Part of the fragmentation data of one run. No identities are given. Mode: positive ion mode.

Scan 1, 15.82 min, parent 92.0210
| m/z | rel. int. |
|---|---|
| 92.021 | 100 |
| 74.060 | 14 |
| 73.085 | 19 |
| 65.039 | 12 |
| 61.018 | 14 |
| 52.019 | 12 |

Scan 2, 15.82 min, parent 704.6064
| m/z | rel. int. |
|---|---|
| 406.272 | 11 |
| 392.293 | 5 |
| 313.273 | 12 |
| 184.073 | 11 |
| 59.061 | 100 |

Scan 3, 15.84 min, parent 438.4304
| m/z | rel. int. |
|---|---|
| 396.420 | 27 |
| 378.413 | 7 |
| 368.389 | 11 |
| 339.381 | 9 |
| 338.378 | 100 |
| 92.022 | 6 |
| 71.086 | 4 |
| 60.045 | 4 |
| 57.071 | 7 |

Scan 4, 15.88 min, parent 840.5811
| m/z | rel. int. |
|---|---|
| 195.036 | 69 |
| 185.077 | 6 |
| 184.073 | 100 |
| 125.000 | 10 |
| 116.968 | 45 |
| 86.097 | 19 |

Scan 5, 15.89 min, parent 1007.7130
| m/z | rel. int. |
|---|---|
| 813.684 | 18 |
| 184.073 | 100 |
| 125.000 | 10 |
| 86.097 | 15 |

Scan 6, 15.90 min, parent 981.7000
| m/z | rel. int. |
|---|---|
| 787.668 | 16 |
| 184.073 | 100 |
| 125.000 | 9 |
| 86.097 | 15 |

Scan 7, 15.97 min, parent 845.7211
| m/z | rel. int. |
|---|---|
| 787.668 | 5 |
| 186.078 | 6 |
| 185.077 | 13 |
| 184.073 | 100 |
| 125.000 | 9 |
| 86.097 | 17 |

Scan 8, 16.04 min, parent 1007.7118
| m/z | rel. int. |
|---|---|
| 813.683 | 18 |
| 184.073 | 100 |
| 125.000 | 9 |
| 86.097 | 15 |

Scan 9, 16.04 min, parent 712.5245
| m/z | rel. int. |
|---|---|
| 712.525 | 100 |
| 677.552 | 9 |
| 676.548 | 51 |
| 395.256 | 3 |
| 378.261 | 7 |

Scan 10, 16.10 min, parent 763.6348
| m/z | rel. int. |
|---|---|
| 406.272 | 17 |
| 374.245 | 5 |
| 100.040 | 5 |
| 60.082 | 78 |
| 59.061 | 100 |

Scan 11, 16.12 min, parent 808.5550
| m/z | rel. int. |
|---|---|
| 614.527 | 10 |
| 195.036 | 100 |
| 184.073 | 5 |
| 116.968 | 71 |

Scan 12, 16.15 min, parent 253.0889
| m/z | rel. int. |
|---|---|
| 195.036 | 45 |
| 168.984 | 38 |
| 150.956 | 5 |
| 132.963 | 12 |
| 126.937 | 10 |
| 116.968 | 51 |
| 108.927 | 54 |
| 92.023 | 6 |
| 59.061 | 100 |

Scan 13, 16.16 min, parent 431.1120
| m/z | rel. int. |
|---|---|
| 237.083 | 70 |
| 195.036 | 100 |
| 134.979 | 7 |
| 116.968 | 94 |

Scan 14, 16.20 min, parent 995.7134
| m/z | rel. int. |
|---|---|
| 801.683 | 18 |
| 184.073 | 100 |
| 125.000 | 9 |
| 86.097 | 14 |

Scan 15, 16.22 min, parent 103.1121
| m/z | rel. int. |
|---|---|
| 74.097 | 29 |
| 67.990 | 5 |
| 61.029 | 100 |
| 60.082 | 7 |
| 60.053 | 11 |
| 60.045 | 17 |
| 59.050 | 10 |
| 58.066 | 12 |
| 53.003 | 43 |

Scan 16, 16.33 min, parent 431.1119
| m/z | rel. int. |
|---|---|
| 237.083 | 74 |
| 195.036 | 100 |
| 134.978 | 6 |
| 116.968 | 97 |

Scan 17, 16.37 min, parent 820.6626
| m/z | rel. int. |
|---|---|
| 820.663 | 100 |
| 186.079 | 6 |
| 185.077 | 13 |
| 184.073 | 81 |
| 125.000 | 11 |
| 92.023 | 5 |
| 86.097 | 15 |
| 60.082 | 3 |

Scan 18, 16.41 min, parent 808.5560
| m/z | rel. int. |
|---|---|
| 615.531 | 4 |
| 614.527 | 25 |
| 334.250 | 7 |
| 316.240 | 10 |
| 195.036 | 100 |
| 116.968 | 78 |

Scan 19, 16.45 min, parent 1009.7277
| m/z | rel. int. |
|---|---|
| 815.699 | 18 |
| 184.073 | 100 |
| 125.000 | 10 |
| 86.097 | 15 |

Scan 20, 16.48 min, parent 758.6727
| m/z | rel. int. |
|---|---|
| 565.647 | 20 |
| 564.644 | 100 |
| 184.073 | 23 |
| 86.097 | 4 |

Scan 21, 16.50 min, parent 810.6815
| m/z | rel. int. |
|---|---|
| 630.616 | 4 |
| 616.525 | 14 |
| 615.530 | 6 |
| 336.247 | 5 |
| 264.268 | 26 |
| 252.268 | 4 |
| 195.036 | 10 |
| 184.073 | 100 |
| 125.000 | 10 |
| 116.968 | 9 |
| 86.097 | 19 |
| 81.071 | 4 |

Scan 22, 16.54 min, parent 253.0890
| m/z | rel. int. |
|---|---|
| 211.031 | 5 |
| 195.036 | 40 |
| 193.004 | 5 |
| 168.984 | 34 |
| 132.963 | 12 |
| 126.937 | 9 |
| 116.968 | 46 |
| 108.927 | 47 |
| 59.061 | 100 |

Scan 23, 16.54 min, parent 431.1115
| m/z | rel. int. |
|---|---|
| 237.083 | 75 |
| 195.036 | 100 |
| 134.979 | 8 |
| 116.968 | 96 |
| 92.020 | 4 |

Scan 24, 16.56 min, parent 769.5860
| m/z | rel. int. |
|---|---|
| 769.585 | 6 |
| 489.309 | 9 |
| 472.301 | 7 |
| 471.298 | 61 |
| 299.213 | 4 |
| 184.073 | 6 |
| 141.066 | 13 |
| 128.071 | 100 |
| 60.082 | 8 |

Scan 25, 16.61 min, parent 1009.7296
| m/z | rel. int. |
|---|---|
| 815.700 | 19 |
| 184.073 | 100 |
| 125.000 | 9 |
| 86.097 | 15 |

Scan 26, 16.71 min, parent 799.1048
| m/z | rel. int. |
|---|---|
| 411.047 | 24 |
| 217.018 | 100 |
| 184.073 | 19 |

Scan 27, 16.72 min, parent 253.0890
| m/z | rel. int. |
|---|---|
| 211.031 | 4 |
| 195.036 | 44 |
| 168.984 | 35 |
| 132.963 | 13 |
| 126.937 | 8 |
| 116.968 | 50 |
| 108.927 | 54 |
| 59.061 | 100 |

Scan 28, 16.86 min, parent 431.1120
| m/z | rel. int. |
|---|---|
| 237.083 | 76 |
| 195.036 | 100 |
| 134.979 | 8 |
| 116.968 | 97 |

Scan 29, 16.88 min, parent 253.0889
| m/z | rel. int. |
|---|---|
| 211.031 | 4 |
| 195.036 | 46 |
| 168.984 | 35 |
| 150.956 | 6 |
| 132.963 | 14 |
| 126.937 | 10 |
| 116.968 | 50 |
| 108.927 | 54 |
| 92.023 | 5 |
| 59.061 | 100 |

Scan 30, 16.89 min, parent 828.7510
| m/z | rel. int. |
|---|---|
| 593.678 | 17 |
| 592.675 | 100 |
| 237.083 | 14 |
| 195.036 | 18 |
| 184.073 | 13 |
| 116.968 | 15 |

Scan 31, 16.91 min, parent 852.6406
| m/z | rel. int. |
|---|---|
| 659.612 | 20 |
| 658.610 | 100 |
| 217.018 | 59 |
| 184.073 | 24 |
| 86.097 | 6 |
| 60.082 | 5 |

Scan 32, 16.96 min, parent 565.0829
| m/z | rel. int. |
|---|---|
| 371.054 | 65 |
| 329.007 | 9 |
| 310.997 | 5 |
| 268.950 | 6 |
| 195.036 | 100 |
| 116.968 | 55 |

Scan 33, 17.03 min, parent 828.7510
| m/z | rel. int. |
|---|---|
| 593.679 | 17 |
| 592.675 | 100 |
| 237.083 | 15 |
| 195.036 | 19 |
| 116.968 | 15 |

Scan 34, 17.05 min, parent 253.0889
| m/z | rel. int. |
|---|---|
| 211.031 | 6 |
| 195.036 | 42 |
| 193.003 | 6 |
| 168.984 | 44 |
| 150.956 | 5 |
| 132.963 | 15 |
| 126.937 | 11 |
| 116.968 | 53 |
| 108.927 | 61 |
| 59.061 | 100 |

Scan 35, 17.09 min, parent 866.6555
| m/z | rel. int. |
|---|---|
| 673.629 | 17 |
| 672.626 | 100 |
| 217.018 | 61 |
| 195.036 | 5 |

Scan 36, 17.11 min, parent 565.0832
| m/z | rel. int. |
|---|---|
| 371.054 | 72 |
| 329.007 | 10 |
| 310.997 | 6 |
| 268.950 | 7 |
| 195.036 | 100 |
| 116.968 | 55 |

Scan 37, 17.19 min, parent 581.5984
| m/z | rel. int. |
|---|---|
| 60.082 | 100 |
| 59.061 | 74 |

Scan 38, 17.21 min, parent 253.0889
| m/z | rel. int. |
|---|---|
| 211.031 | 5 |
| 195.036 | 41 |
| 168.984 | 42 |
| 132.963 | 17 |
| 126.937 | 11 |
| 116.968 | 47 |
| 108.927 | 56 |
| 59.061 | 100 |

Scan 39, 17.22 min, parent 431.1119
| m/z | rel. int. |
|---|---|
| 237.083 | 75 |
| 195.036 | 100 |
| 134.978 | 6 |
| 116.968 | 92 |

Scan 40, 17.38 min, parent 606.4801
| m/z | rel. int. |
|---|---|
| 412.452 | 10 |
| 218.021 | 8 |
| 217.018 | 18 |
| 195.036 | 100 |
| 116.968 | 60 |

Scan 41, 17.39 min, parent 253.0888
| m/z | rel. int. |
|---|---|
| 211.031 | 7 |
| 195.036 | 46 |
| 168.984 | 49 |
| 132.963 | 15 |
| 126.937 | 12 |
| 116.968 | 47 |
| 108.927 | 62 |
| 59.061 | 100 |

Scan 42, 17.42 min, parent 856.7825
| m/z | rel. int. |
|---|---|
| 621.709 | 19 |
| 620.706 | 100 |
| 237.083 | 13 |
| 195.036 | 19 |
| 116.968 | 17 |
| 68.968 | 5 |

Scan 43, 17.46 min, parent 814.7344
| m/z | rel. int. |
|---|---|
| 621.709 | 16 |
| 620.706 | 100 |
| 184.073 | 21 |
| 68.968 | 5 |

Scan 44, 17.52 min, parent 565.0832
| m/z | rel. int. |
|---|---|
| 371.054 | 71 |
| 329.007 | 9 |
| 310.996 | 6 |
| 268.949 | 7 |
| 195.036 | 100 |
| 116.968 | 59 |

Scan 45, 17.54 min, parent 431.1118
| m/z | rel. int. |
|---|---|
| 237.083 | 79 |
| 195.036 | 100 |
| 134.978 | 7 |
| 116.968 | 94 |

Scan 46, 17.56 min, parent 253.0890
| m/z | rel. int. |
|---|---|
| 211.030 | 7 |
| 195.036 | 43 |
| 168.984 | 49 |
| 150.973 | 5 |
| 150.956 | 5 |
| 132.963 | 17 |
| 126.937 | 10 |
| 116.968 | 54 |
| 108.927 | 69 |
| 59.061 | 100 |

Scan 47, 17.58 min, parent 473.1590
| m/z | rel. int. |
|---|---|
| 237.083 | 72 |
| 195.036 | 84 |
| 134.979 | 7 |
| 116.968 | 100 |
| 92.020 | 4 |

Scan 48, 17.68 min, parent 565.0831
| m/z | rel. int. |
|---|---|
| 371.054 | 55 |
| 329.007 | 9 |
| 310.997 | 6 |
| 268.949 | 8 |
| 195.036 | 100 |
| 116.968 | 57 |

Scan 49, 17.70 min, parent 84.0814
| m/z | rel. int. |
|---|---|
| 84.081 | 11 |
| 58.061 | 6 |
| 55.055 | 100 |
| 53.003 | 11 |

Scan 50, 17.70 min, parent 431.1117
| m/z | rel. int. |
|---|---|
| 237.083 | 80 |
| 195.036 | 100 |
| 134.979 | 7 |
| 116.968 | 90 |

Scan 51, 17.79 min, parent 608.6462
| m/z | rel. int. |
|---|---|
| 550.591 | 5 |
| 328.321 | 8 |
| 284.331 | 4 |
| 85.102 | 4 |
| 71.086 | 7 |
| 59.061 | 100 |
| 57.071 | 7 |

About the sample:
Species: Homo sapiens
Mass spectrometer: Q-Exactive MS
Study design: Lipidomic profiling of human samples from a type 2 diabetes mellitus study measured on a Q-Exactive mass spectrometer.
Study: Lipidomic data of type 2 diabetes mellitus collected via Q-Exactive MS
